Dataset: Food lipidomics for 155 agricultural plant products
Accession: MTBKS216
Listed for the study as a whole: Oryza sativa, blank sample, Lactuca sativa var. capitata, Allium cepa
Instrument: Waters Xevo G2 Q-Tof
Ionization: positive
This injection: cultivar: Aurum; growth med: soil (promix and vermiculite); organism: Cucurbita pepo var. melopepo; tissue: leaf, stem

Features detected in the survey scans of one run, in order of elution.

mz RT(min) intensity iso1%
393.350 8.76 7.5e2 -
129.103 8.76 3.9e2 -
1363.221 8.76 3.1e2 -
778.535 8.78 3.4e2 -
891.812 8.80 1.3e3 41
985.852 8.80 1.3e3 99
707.636 8.80 1.0e3 -
646.644 8.80 9.5e2 -
663.600 8.80 9.3e2 -
396.364 8.80 5.3e2 -
1110.976 8.80 4.1e2 -
1025.893 8.80 3.6e2 -
994.913 8.80 3.5e2 -
1036.931 8.80 3.5e2 -
199.172 8.80 3.5e2 -
965.827 8.82 1.5e3 -
663.592 8.82 1.3e3 -
700.657 8.82 1.3e3 53
988.901 8.82 9.9e2 -
707.619 8.82 8.7e2 50
973.886 8.82 7.1e2 -
1096.993 8.82 7.0e2 66
948.858 8.82 6.7e2 -
189.165 8.82 5.0e2 -
338.344 8.82 4.5e2 -
1002.828 8.82 3.2e2 -
688.608 8.85 1.3e3 -
1047.927 8.85 8.8e2 -
1047.974 8.85 5.5e2 -
1061.947 8.85 5.4e2 -
1049.945 8.85 5.4e2 -
203.179 8.85 4.4e2 -
988.863 8.85 2.9e2 -
546.510 8.87 8.3e2 -
879.789 8.87 6.2e2 -
894.538 8.87 6.1e2 37
879.827 8.87 4.3e2 -
879.621 8.87 3.0e2 -
917.822 8.88 1.1e3 -
188.956 8.88 7.2e2 -
